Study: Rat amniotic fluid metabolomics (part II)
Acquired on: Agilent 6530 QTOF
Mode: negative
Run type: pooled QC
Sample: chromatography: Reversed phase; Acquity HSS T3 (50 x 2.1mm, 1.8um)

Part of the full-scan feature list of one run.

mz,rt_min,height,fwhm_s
215.033,2.00,1.1e4,30
217.030,2.01,3.9e3,14
201.038,2.02,1.5e3,18
463.231,2.02,4.9e3,7
201.124,2.03,2.0e3,8
131.034,2.04,4.5e3,4
197.060,2.06,1.9e3,3
180.055,2.06,1.7e3,7
187.108,2.07,1.8e3,6
197.021,2.07,1.5e3,22
524.245,2.08,2.6e3,5
177.026,2.08,2.4e3,14
841.833,2.08,2.1e3,7
492.233,2.09,3.2e3,6
359.109,2.09,1.7e3,5
305.054,2.10,4.5e3,8
315.080,2.10,1.9e3,4
246.007,2.11,7.8e3,19
385.124,2.11,2.0e3,4
117.055,2.11,1.4e3,5
295.100,2.12,2.7e3,12
227.054,2.12,2.3e3,13
141.013,2.12,1.7e3,6
164.035,2.13,1.7e3,17
244.999,2.14,2.1e3,15
253.070,2.14,1.7e3,12
207.074,2.16,4.0e3,8
227.997,2.16,2.0e3,14
190.050,2.16,1.9e3,7
222.028,2.17,8.2e3,7
172.999,2.17,3.6e3,15
302.098,2.17,1.8e3,7
275.066,2.17,1.7e3,9
232.053,2.17,1.5e3,7
181.036,2.17,6.4e3,11
373.125,2.17,2.4e3,9
293.055,2.18,6.6e3,13
303.083,2.18,2.2e3,9
257.077,2.18,2.0e3,9
115.137,2.20,2.0e3,7
116.044,2.21,3.9e3,14
117.053,2.21,1.5e3,11
348.070,2.22,2.1e3,3
394.076,2.22,2.3e3,5
384.047,2.22,1.7e3,4
183.027,2.23,6.5e3,14
365.135,2.26,2.0e3,6
248.972,2.27,1.6e3,7
197.066,2.29,3.1e3,20
207.050,2.32,1.5e3,25
277.083,2.33,2.1e3,2
242.943,2.34,3.2e3,31
190.927,2.34,1.5e3,33
248.966,2.35,1.6e3,6
164.935,2.36,3.4e3,19
298.000,2.37,1.7e3,12
165.041,2.39,7.3e3,8
185.042,2.39,2.3e3,11
275.056,2.40,3.2e3,9
290.017,2.44,2.2e3,9
303.084,2.44,1.5e3,5
245.114,2.45,5.8e3,4
293.056,2.46,3.0e3,10
295.044,2.46,1.9e3,8
422.156,2.46,1.5e3,7
267.096,2.46,1.4e3,5
425.215,2.47,4.7e3,5
344.134,2.47,4.0e3,8
409.094,2.47,1.5e3,4
222.030,2.47,9.8e3,9
284.009,2.47,3.7e3,8
445.119,2.47,2.3e3,7
461.191,2.47,2.2e3,4
532.176,2.47,2.0e3,6
600.163,2.47,1.8e3,5
538.193,2.47,1.8e3,6
304.115,2.47,1.6e3,8
429.076,2.47,1.6e3,7
294.030,2.48,8.1e3,9
564.192,2.48,6.7e3,5
413.103,2.48,6.2e3,6
260.059,2.48,5.8e3,8
300.046,2.48,5.3e3,9
419.118,2.48,4.8e3,7
712.220,2.48,4.2e3,5
131.035,2.48,2.3e3,6
481.090,2.49,2.6e3,7
59.015,2.49,2.3e3,9
419.047,2.49,1.9e3,2
351.993,2.49,1.7e3,5
471.065,2.49,1.5e3,7
206.994,2.50,1.5e3,8
362.017,2.51,2.4e3,10
141.015,2.52,1.8e3,4
204.982,2.54,2.2e3,10
129.019,2.55,1.7e3,15
217.065,2.57,8.7e3,3
285.053,2.57,1.7e3,5
219.077,2.60,2.2e3,11
317.066,2.63,2.0e3,5
248.965,2.64,1.8e3,24
698.322,2.65,2.5e3,4
102.957,2.70,2.1e3,52
217.030,2.71,2.6e3,17
464.215,2.72,4.6e3,9
168.030,2.73,2.9e3,6
146.982,2.77,2.0e3,25
157.011,2.77,2.3e3,27
309.108,2.80,1.6e3,5
227.997,2.82,2.8e3,8
197.022,2.82,1.5e3,18
166.925,2.83,1.6e3,58
957.970,2.83,1.5e3,260
207.050,2.84,1.7e3,46
180.973,2.87,2.6e3,60
164.932,2.89,3.9e3,29
331.934,2.89,1.7e3,7
295.957,2.90,3.2e3,8
232.918,2.90,1.5e3,5
260.024,2.92,4.7e3,5
242.944,2.92,4.4e3,58
185.043,2.94,2.9e3,9
310.931,2.94,1.7e3,45
117.056,2.95,1.0e4,8
344.997,2.96,1.5e3,29
240.978,2.98,6.8e3,7
368.972,2.98,5.6e3,4
230.952,2.98,3.3e3,8
302.949,2.99,2.1e3,7
313.058,2.99,1.7e3,5
194.046,3.00,2.7e3,4
225.084,3.05,1.9e3,4
248.964,3.05,1.8e3,19
150.055,3.05,1.6e3,7
178.976,3.07,1.5e3,37
217.023,3.12,1.6e3,14
356.098,3.22,2.4e3,5
211.083,3.22,2.3e3,14
248.965,3.24,1.8e3,17
248.962,3.25,1.7e3,8
164.931,3.26,3.4e3,29
471.293,3.26,2.2e3,6
218.103,3.27,4.2e3,10
279.989,3.29,1.1e4,6
269.961,3.29,4.2e3,6
446.994,3.29,3.3e3,4
347.976,3.29,2.2e3,6
341.966,3.30,2.2e3,6
176.037,3.32,1.9e3,13
218.996,3.34,5.7e3,6
315.002,3.39,2.2e3,10
124.040,3.39,2.0e3,12
229.069,3.41,2.8e3,9
186.047,3.41,1.6e3,11
868.369,3.42,5.7e3,5
236.991,3.42,1.6e3,10
890.350,3.42,1.5e3,5
247.013,3.47,5.0e3,10
352.047,3.47,4.8e3,10
177.012,3.47,3.4e3,10
253.031,3.47,2.5e3,10
175.013,3.48,1.1e4,10
71.051,3.48,3.9e3,10
297.121,3.49,4.9e3,5
370.078,3.49,1.8e3,11
636.274,3.50,1.9e3,2
343.127,3.51,4.8e3,4
438.074,3.53,3.0e3,8
145.051,3.54,5.7e3,5
265.132,3.54,1.5e3,4
323.018,3.55,2.0e3,5
341.051,3.55,1.8e3,10
213.005,3.56,8.7e3,8
497.141,3.56,3.6e3,7
344.998,3.56,1.5e3,67
273.064,3.57,1.1e4,9
299.070,3.57,6.4e3,8
651.204,3.57,4.6e3,5
272.072,3.57,4.2e3,9
489.109,3.57,3.5e3,7
870.258,3.57,1.6e3,5
411.162,3.57,9.7e3,5
657.220,3.57,5.0e3,5
655.223,3.57,4.4e3,6
649.208,3.57,3.6e3,5
877.275,3.57,2.2e3,5
221.093,3.57,2.1e3,5
249.087,3.57,1.9e3,7
483.091,3.57,1.9e3,7
875.278,3.57,1.7e3,5
841.309,3.57,1.6e3,6
481.096,3.57,1.6e3,6
491.123,3.58,5.7e3,5
433.146,3.58,5.3e3,5
487.113,3.58,3.1e3,7
265.033,3.58,2.0e3,7
243.051,3.58,1.9e3,5
323.023,3.58,1.9e3,2
333.040,3.60,6.8e3,9
335.037,3.60,3.0e3,10
339.058,3.61,4.3e3,10
526.234,3.61,3.1e3,4
401.029,3.61,1.8e3,11
307.071,3.61,1.5e3,7
329.028,3.62,1.6e3,12
215.033,3.65,3.9e3,15
146.981,3.65,1.6e3,12
217.029,3.68,1.8e3,13
157.011,3.68,1.8e3,15
249.039,3.68,1.7e3,3
248.963,3.72,1.6e3,12
249.037,3.79,3.3e3,6
239.008,3.81,1.8e3,6
422.113,3.85,2.4e3,3
473.193,3.86,3.1e3,4
433.196,3.86,2.8e3,7
308.135,3.86,2.1e3,5
465.208,3.86,1.7e3,6
166.924,3.86,1.6e3,40
332.097,3.86,1.5e3,5
264.110,3.87,1.0e4,5
286.091,3.87,1.7e3,5
164.929,3.89,4.3e3,40
261.008,3.91,1.6e3,9
157.049,3.94,1.6e3,11
178.976,3.97,1.5e3,43
370.078,3.97,2.6e3,6
248.963,4.02,1.8e3,12
212.002,4.02,7.3e3,6
716.321,4.03,2.0e3,4
195.052,4.04,7.5e3,6
779.418,4.05,5.7e3,4
232.916,4.07,1.6e3,34
197.023,4.08,1.4e3,17
245.128,4.09,2.5e3,5
186.056,4.10,3.2e3,5
102.957,4.10,2.3e3,39
242.943,4.14,4.9e3,39
215.033,4.14,3.6e3,21
310.931,4.15,1.8e3,37
625.308,4.17,4.0e3,6
276.001,4.18,4.6e3,7
503.263,4.21,2.0e3,4
958.532,4.21,1.7e3,4
367.037,4.25,3.9e3,5
158.082,4.25,2.2e3,9
331.060,4.26,3.8e3,5
461.123,4.27,4.8e3,3
255.000,4.28,1.5e3,11
259.013,4.29,7.9e3,10
259.129,4.29,3.1e3,10
411.059,4.29,1.6e3,8
265.030,4.30,4.4e3,11
327.001,4.30,3.3e3,12
349.088,4.30,2.7e3,7
291.087,4.30,2.4e3,8
198.046,4.30,2.2e3,6
241.069,4.30,2.2e3,9
433.148,4.30,1.6e3,5
339.060,4.30,1.5e3,6
343.070,4.31,3.2e3,6
309.119,4.31,2.5e3,7
189.011,4.33,3.5e3,10
248.984,4.33,2.3e3,5
215.035,4.33,1.7e3,4
145.042,4.37,1.9e3,5
153.019,4.38,9.9e3,6
331.102,4.38,3.1e3,6
248.979,4.38,1.8e3,4
381.104,4.41,4.3e3,4
247.044,4.41,3.0e3,6
237.017,4.41,1.9e3,4
469.205,4.42,2.2e3,8
204.005,4.42,1.5e3,4
622.777,4.43,2.0e3,6
205.000,4.56,2.0e3,7
281.111,4.57,1.6e3,10
310.931,4.57,1.6e3,14
259.130,4.58,1.1e4,9
178.974,4.60,1.5e3,4
248.963,4.61,1.6e3,7
232.915,4.63,1.6e3,20
740.274,4.65,3.1e3,6
240.980,4.67,2.1e3,7
411.059,4.68,1.8e3,8
259.013,4.68,8.7e3,9
327.001,4.68,2.8e3,11
343.070,4.69,4.7e3,6
265.030,4.69,4.4e3,9
241.068,4.69,2.1e3,5
309.118,4.69,1.9e3,6
349.087,4.70,3.3e3,6
433.146,4.70,2.6e3,4
427.129,4.70,2.0e3,5
225.048,4.70,1.5e3,11
344.067,4.70,1.4e3,5
333.030,4.73,2.0e3,9
664.390,4.73,1.7e3,3
339.051,4.73,2.2e3,9
256.928,4.73,1.5e3,4
317.064,4.74,7.1e3,9
254.928,4.74,2.3e3,8
160.842,4.75,3.3e3,9
162.838,4.75,3.2e3,10
167.024,4.76,2.0e3,11
291.083,4.76,1.9e3,41
214.029,4.76,1.7e3,8
331.099,4.76,1.6e3,7
366.059,4.77,3.2e3,6
330.096,4.78,7.6e3,7
353.028,4.78,4.3e3,8
236.009,4.78,3.3e3,7
379.086,4.78,1.9e3,5
524.770,4.79,7.1e3,4
246.038,4.79,6.5e3,7
542.758,4.79,3.5e3,4
248.976,4.82,3.5e3,7
222.978,4.83,3.2e3,11
233.006,4.83,6.1e3,10
316.962,4.83,1.5e3,9
254.991,4.84,2.6e3,11
244.962,4.85,1.4e3,9
287.022,4.86,3.1e3,6
565.257,4.90,1.5e3,4
822.459,4.91,1.6e3,4
755.417,4.95,3.6e3,4
581.272,4.95,2.2e3,4
197.036,4.96,1.9e3,7
248.963,4.96,1.8e3,37
713.395,4.97,3.1e3,4
209.067,4.98,5.1e3,5
233.011,4.98,1.7e3,5
166.924,4.98,1.5e3,25
293.114,5.03,2.8e3,9
187.007,5.05,4.8e3,6
310.930,5.06,1.6e3,23
102.957,5.11,2.5e3,26
232.916,5.15,1.6e3,18
215.033,5.18,2.7e3,28
299.080,5.19,1.5e3,9
331.091,5.21,9.8e3,6
321.062,5.21,3.3e3,7
399.079,5.21,2.4e3,6
393.062,5.21,2.2e3,7
261.103,5.23,3.2e3,5
554.291,5.24,2.8e3,4
522.280,5.25,3.5e3,4
249.050,5.27,2.1e3,5
194.996,5.28,9.8e3,5
179.056,5.28,1.9e3,22
273.012,5.28,3.3e3,5
196.998,5.28,3.0e3,5
359.034,5.29,2.6e3,4
178.976,5.29,1.8e3,34
266.995,5.30,7.2e3,5
334.983,5.30,2.8e3,6
347.034,5.32,1.0e4,4
409.004,5.33,1.7e3,3
384.952,5.36,3.2e3,7
464.990,5.36,2.0e3,4
316.964,5.37,7.2e3,6
322.982,5.37,3.8e3,7
458.971,5.37,2.0e3,5
189.125,5.37,1.6e3,5
244.965,5.38,7.6e3,11
189.127,5.38,1.5e3,7
306.939,5.38,1.8e3,7
144.012,5.48,2.2e3,5
131.071,5.48,1.1e4,5
199.058,5.49,2.3e3,6
422.975,5.53,2.9e3,9
826.454,5.58,5.0e3,4
151.040,5.64,1.8e3,5
310.931,5.71,1.8e3,21
159.066,5.71,1.5e3,6
894.442,5.72,5.7e3,4
178.976,5.72,1.6e3,22
248.962,5.83,1.9e3,34
232.916,5.84,1.6e3,36
558.729,5.88,4.9e3,5
599.316,5.88,2.3e3,5
569.724,5.88,2.2e3,4
642.323,5.92,1.5e3,5
245.048,5.93,3.0e3,6
241.119,5.96,4.0e3,5
747.883,6.06,3.9e3,4
217.022,6.07,2.1e3,4
753.394,6.08,3.9e3,8
182.989,6.08,1.6e3,10
199.058,6.11,3.0e3,8
215.008,6.13,6.5e3,6
232.915,6.17,1.6e3,32
194.046,6.20,6.4e3,6
241.119,6.24,2.4e3,5
215.019,6.26,2.8e3,4
827.369,6.27,4.2e3,5
432.981,6.29,1.7e3,6
430.984,6.30,1.6e3,6
304.914,6.31,1.6e3,67
429.117,6.34,2.4e3,6
